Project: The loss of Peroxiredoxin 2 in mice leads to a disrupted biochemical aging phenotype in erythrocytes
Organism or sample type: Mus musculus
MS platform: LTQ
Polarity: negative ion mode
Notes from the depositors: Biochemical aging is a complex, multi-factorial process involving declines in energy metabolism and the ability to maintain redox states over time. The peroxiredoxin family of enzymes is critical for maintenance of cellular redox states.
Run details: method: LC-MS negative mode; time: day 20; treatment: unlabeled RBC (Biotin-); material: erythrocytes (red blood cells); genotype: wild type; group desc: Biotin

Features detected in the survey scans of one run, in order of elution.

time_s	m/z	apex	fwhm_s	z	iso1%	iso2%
37	582.4	3.8e3	2	-	-	-
37	333.9	3.5e3	2	-	-	-
37	431.8	1.9e3	3	-	-	-
37	558.6	1.8e3	3	-	-	-
37	246.5	1.5e3	4	-	-	-
37	466.8	1.1e3	2	-	-	-
37	252.6	1.0e4	2	-	-	-
37	701.7	7.1e3	3	-	-	-
37	799.3	2.6e3	2	-	-	-
37	277.1	2.0e3	6	-	-	-
37	724.7	1.4e3	3	-	-	-
37	897.3	1.3e3	2	-	-	-
37	600.4	1.2e3	4	-	-	-
37	858.5	1.1e3	1	-	-	-
37	588.8	9.3e2	3	-	-	-
38	662.4	4.9e3	2	-	-	-
38	808.4	3.7e3	1	-	-	-
38	539.7	1.7e3	2	-	-	-
38	608.8	9.7e2	2	-	-	-
38	375.4	9.7e2	4	-	-	-
38	365.1	5.8e3	3	-	-	-
38	237.0	2.5e3	2	-	-	-
38	156.1	1.7e3	3	-	-	-
38	475.9	1.7e3	2	-	-	-
38	422.3	1.3e3	3	-	-	-
39	341.7	1.3e4	2	1	23	-
39	296.8	1.0e4	2	-	-	-
39	238.1	3.7e3	4	-	-	-
39	298.3	3.3e3	4	-	-	-
39	438.7	3.2e3	3	-	-	-
39	809.8	3.2e3	2	-	-	-
39	413.0	2.5e3	1	-	-	-
39	333.2	2.5e3	3	-	-	-
39	377.9	1.6e3	3	-	-	-
39	872.0	1.1e3	3	-	-	-
39	234.0	9.5e2	3	-	-	-
39	170.0	7.5e3	2	-	-	-
39	250.3	5.4e3	1	-	-	-
39	176.1	5.4e3	3	-	-	-
39	384.1	3.6e3	2	-	-	-
39	403.0	3.0e3	2	-	-	-
39	240.2	2.6e3	2	-	-	-
39	199.9	1.2e4	4	-	-	-
39	623.0	9.3e3	2	1	46	-
39	148.0	8.8e3	3	-	-	-
39	434.9	7.9e3	2	-	-	-
39	490.9	6.2e3	3	-	-	-
39	325.9	5.7e3	3	-	-	-
39	511.2	5.6e3	2	-	-	-
39	385.1	5.0e3	2	-	-	-
39	128.1	5.0e3	1	-	-	-
39	322.1	4.0e3	2	-	-	-
40	308.8	1.4e4	5	-	-	-
40	254.6	1.3e4	3	-	-	-
40	227.0	1.2e4	5	-	-	-
40	209.0	1.2e4	3	-	-	-
40	302.0	9.9e3	3	-	-	-
40	300.9	7.6e3	3	-	-	-
41	560.5	1.4e4	3	-	-	-
41	449.5	1.4e4	1	-	-	-
41	224.8	1.3e4	1	-	-	-
41	608.4	1.3e4	5	-	-	-
41	749.8	1.3e4	5	-	-	-
41	430.5	1.3e4	2	-	-	-
41	278.8	1.3e4	5	-	-	-
41	601.5	1.2e4	2	-	-	-
41	431.6	1.2e4	2	-	-	-
41	336.6	1.2e4	2	-	-	-
41	403.9	1.1e4	5	-	-	-
41	627.7	1.1e4	6	-	-	-
41	381.9	1.1e4	7	-	-	-
41	298.8	1.1e4	2	-	-	-
41	364.7	8.0e3	6	-	-	-
41	242.9	7.0e3	2	-	-	-
41	702.2	1.4e4	4	-	-	-
41	598.5	1.4e4	3	-	-	-
41	542.6	1.3e4	1	-	-	-
41	521.5	1.3e4	3	-	-	-
41	686.5	1.3e4	5	-	-	-
41	596.3	1.3e4	3	-	-	-
41	733.8	1.3e4	3	-	-	-
41	256.8	1.3e4	5	-	-	-
41	409.7	1.3e4	2	-	-	-
41	528.7	1.2e4	4	-	-	-
41	586.6	1.2e4	4	-	-	-
41	606.7	1.2e4	4	-	-	-
41	603.2	1.2e4	4	-	-	-
41	531.5	1.2e4	4	-	-	-
41	600.9	1.2e4	5	-	-	-
41	362.7	1.1e4	4	-	-	-
41	609.3	1.1e4	3	-	-	-
41	544.2	1.1e4	3	-	-	-
41	131.1	1.1e4	7	-	-	-
41	713.1	1.1e4	3	-	-	-
41	563.1	1.0e4	2	-	-	-
41	692.4	1.0e4	4	-	-	-
41	704.4	1.0e4	4	-	-	-
41	104.2	9.6e3	5	-	-	-
41	393.0	9.5e3	3	-	-	-
41	852.8	9.3e3	4	-	-	-
41	831.7	9.1e3	5	-	-	-
41	776.0	8.6e3	2	-	-	-
41	821.7	8.4e3	4	-	-	-
41	705.5	8.0e3	4	-	-	-
41	810.8	7.7e3	2	-	-	-
42	514.7	1.3e4	3	-	-	-
42	715.3	1.2e4	2	-	-	-
42	545.0	1.2e4	5	-	-	-
42	876.6	1.2e4	4	-	-	-
42	703.1	1.2e4	3	-	-	-
42	775.4	1.2e4	3	-	-	-
42	630.4	1.2e4	3	-	-	-
42	580.4	1.2e4	6	-	-	-
42	853.9	1.1e4	3	-	-	-
42	723.8	1.1e4	4	-	-	-
42	835.5	1.1e4	3	-	-	-
42	845.0	1.1e4	4	-	-	-
42	850.3	1.1e4	3	-	-	-
42	698.1	9.8e3	4	-	-	-
42	175.1	9.8e3	4	-	-	-
42	874.8	9.7e3	3	-	-	-
42	480.1	9.5e3	4	-	-	-
42	324.8	9.4e3	6	-	-	-
42	214.2	9.1e3	2	-	-	-
42	640.1	8.4e3	5	-	-	-
42	900.7	7.6e3	3	-	-	-
42	889.2	7.4e3	3	-	-	-
42	809.8	6.9e3	4	-	-	-
42	139.1	5.9e3	43	-	-	-
42	552.7	1.3e4	5	-	-	-
42	784.6	1.3e4	3	-	-	-
42	821.2	1.3e4	3	-	-	-
42	609.7	1.3e4	5	-	-	-
42	636.8	1.2e4	4	-	-	-
42	827.8	1.2e4	4	-	-	-
42	768.7	1.2e4	3	-	-	-
42	574.8	1.2e4	6	-	-	-
42	272.9	1.2e4	5	-	-	-
42	823.3	1.1e4	5	-	-	-
42	948.2	1.1e4	3	-	-	-
42	857.6	1.1e4	3	-	-	-
42	898.3	1.1e4	3	-	-	-
42	731.8	1.0e4	4	-	-	-
42	806.3	9.6e3	4	-	-	-
42	685.4	9.4e3	3	-	-	-
42	706.6	8.7e3	4	-	-	-
42	773.7	8.1e3	3	-	-	-
42	605.9	7.8e3	5	-	-	-
42	595.9	1.4e4	3	-	-	-
42	740.8	1.3e4	3	-	-	-
42	699.9	1.3e4	5	-	-	-
42	597.7	1.3e4	5	-	-	-
42	754.3	1.3e4	2	-	-	-
42	793.5	1.2e4	4	-	-	-
42	714.3	1.2e4	3	-	-	-
42	642.9	1.1e4	3	-	-	-
42	823.7	1.1e4	3	-	-	-
42	824.8	1.1e4	4	-	-	-
42	834.7	1.0e4	3	-	-	-
42	572.9	1.0e4	3	-	-	-
42	370.9	9.9e3	3	-	-	-
42	778.4	9.8e3	3	-	-	-
42	542.1	9.7e3	3	-	-	-
42	932.3	8.9e3	4	-	-	-
42	599.6	8.7e3	2	-	-	-
42	843.8	8.2e3	3	-	-	-
42	290.0	7.4e3	3	-	-	-
42	765.5	6.2e3	4	-	-	-
43	745.5	1.4e4	3	-	-	-
43	417.0	1.3e4	3	-	-	-
43	254.1	1.3e4	3	-	-	-
43	563.4	1.3e4	4	-	-	-
43	540.9	1.3e4	3	-	-	-
43	813.7	1.2e4	3	-	-	-
43	721.6	1.2e4	4	-	-	-
43	253.1	1.1e4	3	-	-	-
43	684.9	1.1e4	4	-	-	-
43	397.5	1.1e4	3	-	-	-
43	367.8	1.0e4	4	-	-	-
43	867.3	1.0e4	3	-	-	-
43	839.0	1.0e4	5	-	-	-
43	914.4	9.7e3	3	-	-	-
43	629.3	9.6e3	4	-	-	-
43	831.0	9.3e3	4	-	-	-
43	866.2	9.2e3	2	-	-	-
43	182.3	9.0e3	3	-	-	-
43	262.1	8.9e3	5	-	-	-
43	687.7	8.6e3	5	-	-	-
43	116.2	5.3e3	6	-	-	-
43	819.1	1.4e4	3	-	-	-
43	466.2	1.3e4	3	-	-	-
43	862.0	1.2e4	3	-	-	-
43	596.9	1.2e4	5	-	-	-
43	562.6	1.2e4	4	-	-	-
43	711.8	1.2e4	4	-	-	-
43	762.6	1.2e4	3	-	-	-
43	753.7	1.2e4	3	-	-	-
43	218.3	1.2e4	3	-	-	-
43	437.9	1.1e4	4	-	-	-
43	475.1	1.1e4	3	-	-	-
43	836.6	1.0e4	3	-	-	-
43	691.4	9.8e3	4	-	-	-
43	582.0	9.5e3	2	-	-	-
43	297.8	9.3e3	2	-	-	-
43	460.0	9.2e3	3	-	-	-
43	618.0	9.0e3	2	-	-	-
43	951.3	8.7e3	2	-	-	-
43	680.7	8.4e3	2	-	-	-
43	886.7	7.6e3	2	-	-	-
43	415.8	7.1e3	2	-	-	-
44	128.2	1.4e4	2	-	-	-
44	724.6	1.2e4	3	-	-	-
44	849.4	9.2e3	5	-	-	-
44	223.3	8.8e3	3	-	-	-
44	813.2	7.8e3	4	-	-	-
44	322.9	6.7e3	2	-	-	-
44	108.1	1.3e4	7	-	-	-
44	349.9	8.6e3	3	-	-	-
44	278.5	7.1e3	2	-	-	-
45	429.0	7.9e3	3	-	-	-
45	257.0	9.1e3	3	-	-	-
45	393.0	4.2e3	3	-	-	-
45	111.1	2.5e3	4	-	-	-
45	316.8	2.1e3	5	-	-	-
45	378.9	2.0e3	2	-	-	-
45	249.1	9.3e3	3	-	-	-
45	427.7	8.1e3	2	-	-	-
45	214.2	5.3e3	3	-	-	-
45	304.1	4.1e3	2	-	-	-
45	588.1	3.9e3	2	-	-	-
45	100.3	2.8e3	15	-	-	-
45	235.0	2.4e3	3	-	-	-
46	220.1	7.6e3	3	-	-	-
46	338.1	6.3e3	3	-	-	-
46	377.1	5.7e3	3	1	25	-
46	155.1	5.0e3	12	-	-	-
46	411.9	3.8e3	1	-	-	-
46	237.9	3.3e3	1	-	-	-
46	142.2	2.4e3	25	-	-	-
46	532.0	1.8e3	1	-	-	-
46	149.1	1.3e4	18	-	-	-
46	612.8	1.0e4	5	1	25	-
46	479.7	5.7e3	2	-	-	-
46	321.3	3.4e3	2	-	-	-
46	457.8	3.3e3	3	-	-	-
46	176.2	2.4e3	7	-	-	-
46	358.9	1.5e3	2	-	-	-
46	236.1	1.2e3	3	-	-	-
47	114.2	9.9e3	4	-	-	-
47	409.1	9.1e3	3	-	-	-
47	194.1	2.1e3	9	-	-	-
47	480.2	1.7e3	2	-	-	-
47	252.4	1.7e3	4	-	-	-
47	482.1	9.5e2	1	-	-	-
47	501.3	4.5e3	2	-	-	-
47	191.4	2.5e3	4	-	-	-
47	206.2	1.7e3	6	-	-	-
48	347.1	7.7e3	3	1	31	-
48	211.1	3.4e3	12	-	-	-
48	193.1	1.8e3	5	-	-	-
48	207.2	7.2e3	4	-	-	-
48	196.1	3.4e3	4	-	-	-
48	384.1	1.6e3	3	-	-	-
48	468.1	1.4e3	4	-	-	-
48	204.2	1.3e3	7	-	-	-
48	403.3	1.2e3	2	-	-	-
48	448.8	1.1e3	1	-	-	-
48	519.9	9.6e2	4	-	-	-
49	330.2	3.2e3	4	-	-	-
49	534.8	2.1e3	3	1	23	-
49	279.3	1.7e3	3	-	-	-
49	268.2	1.1e3	3	-	-	-
49	260.1	4.0e3	4	-	-	-
49	575.0	2.2e3	2	1	49	-
49	414.9	1.7e3	2	-	-	-
49	392.6	1.4e3	3	-	-	-
49	479.1	1.4e3	3	-	-	-
49	359.7	1.0e3	1	-	-	-
49	273.8	9.8e3	3	1	20	-
49	244.2	6.3e3	4	-	-	-
49	276.0	5.3e3	3	-	-	-
49	243.0	5.3e3	3	-	-	-
49	495.0	2.5e3	3	1	17	-
49	264.1	2.3e3	3	-	-	-
49	289.5	2.2e3	2	-	-	-
49	305.1	2.0e3	2	-	-	-
49	259.3	1.8e3	6	-	-	-
49	686.0	1.6e3	2	-	-	-
49	402.1	1.6e3	3	-	-	-
49	315.9	1.3e3	3	-	-	-
49	594.9	9.9e2	2	-	-	-
50	540.8	1.5e3	3	-	-	-
50	473.1	9.3e2	4	-	-	-
50	113.1	9.8e3	6	-	-	-
50	311.2	3.7e3	4	-	-	-
51	351.2	1.3e3	7	-	-	-
51	301.0	1.2e3	7	-	-	-
51	266.2	1.1e3	6	-	-	-
52	267.1	2.1e3	6	-	-	-
52	120.3	4.2e3	8	-	-	-
52	360.1	2.1e3	2	-	-	-
52	237.1	9.9e2	6	-	-	-
53	140.1	2.2e3	23	-	-	-
53	524.1	1.2e3	2	1	23	-
53	234.2	1.1e3	2	-	-	-
53	282.5	1.3e3	7	-	-	-
54	252.6	2.0e3	2	-	-	-
54	288.1	5.6e3	2	1	19	-
54	643.1	3.0e3	2	1	31	20
54	321.3	1.2e3	4	-	-	-
54	344.5	1.1e3	2	-	-	-
54	372.7	9.8e2	3	-	-	-
55	228.3	3.5e3	4	-	-	-
56	543.8	2.4e3	5	1	47	-
56	275.8	1.7e3	2	-	-	-
56	296.1	1.4e3	5	-	-	-
56	328.8	1.2e3	3	-	-	-
56	327.8	1.1e3	2	-	-	-
56	295.2	9.7e2	3	-	-	-
57	196.1	3.6e3	3	-	-	-
57	247.9	3.3e3	4	-	-	-
57	202.0	3.0e3	3	-	-	-
57	260.1	1.3e3	6	-	-	-
57	347.9	1.8e3	3	-	-	-
57	466.8	1.0e3	2	1	21	-
58	224.1	2.9e3	2	-	-	-
58	285.3	1.2e3	4	-	-	-
58	245.7	9.3e2	4	-	-	-
58	485.1	9.2e2	3	-	-	-
59	204.0	1.3e3	8	-	-	-
59	144.3	3.4e3	7	-	-	-
59	363.3	1.1e3	6	-	-	-
59	804.2	1.0e3	2	1	61	-
60	150.3	1.1e4	6	-	-	-
60	120.3	3.6e3	5	-	-	-
60	328.4	1.3e3	7	-	-	-
60	344.5	1.1e3	4	-	-	-
60	524.4	1.1e3	1	-	-	-
60	401.6	9.5e2	3	-	-	-
61	160.3	2.2e3	6	-	-	-
61	127.2	6.6e3	6	-	-	-
62	245.0	4.2e3	4	-	-	-
62	321.2	1.1e3	2	-	-	-
62	328.9	1.0e3	5	-	-	-
63	200.2	2.7e3	4	-	-	-
63	416.9	9.9e2	4	-	-	-
63	287.3	9.5e2	3	-	-	-
64	316.8	1.7e3	3	-	-	-
65	434.1	1.4e3	4	-	-	-
65	242.2	1.1e3	4	-	-	-
65	224.0	3.3e3	2	-	-	-
65	218.4	1.3e3	4	-	-	-
65	247.0	1.7e3	3	-	-	-
66	301.1	1.0e3	7	-	-	-
66	314.9	9.7e2	4	-	-	-
66	196.9	9.5e3	3	-	-	-
66	167.1	7.2e3	4	-	-	-
66	120.3	3.4e3	9	-	-	-
66	325.1	2.3e3	4	-	-	-
66	274.5	1.0e3	3	-	-	-
66	337.1	9.9e2	3	-	-	-
67	302.9	1.2e4	2	1	21	15
67	341.2	1.8e3	3	-	-	-
67	237.1	1.2e3	2	-	-	-
67	631.0	1.1e3	2	1	42	-
67	259.3	1.1e3	3	-	-	-
67	300.5	1.0e3	3	-	-	-
67	248.2	9.8e2	4	-	-	-
67	148.2	7.0e3	3	-	-	-
67	212.1	4.9e3	3	-	-	-
67	338.1	3.5e3	4	1	35	-
67	235.0	2.2e3	5	-	-	-
67	263.0	9.5e2	5	-	-	-
68	251.1	1.4e3	6	-	-	-
68	295.3	9.2e2	3	-	-	-
68	160.1	1.9e3	3	-	-	-
69	423.0	2.0e3	2	-	-	-
70	150.3	1.1e4	24	-	-	-
71	533.1	1.2e3	2	-	-	-
71	232.1	2.2e3	18	-	-	-
71	299.0	1.1e3	7	-	-	-
72	244.9	1.9e3	6	-	-	-
72	333.4	1.4e3	4	1	27	-
72	378.2	1.2e3	3	1	37	-
73	229.1	4.4e3	6	-	-	-
73	208.1	1.0e3	7	-	-	-
73	267.4	1.0e3	12	-	-	-
73	285.1	9.2e2	3	-	-	-
73	355.0	1.2e3	4	1	34	-
73	911.1	1.0e3	1	-	-	-
74	274.4	1.1e3	3	-	-	-
74	359.2	9.9e2	2	-	-	-
74	268.1	9.2e2	6	-	-	-
74	320.2	4.3e3	1	1	15	15
74	303.8	9.5e2	3	-	-	-
75	271.1	1.4e3	4	-	-	-
75	180.1	3.0e3	4	-	-	-
75	771.1	2.0e3	3	-	-	-
75	293.0	1.2e3	2	-	-	-
75	351.2	1.2e3	6	-	-	-
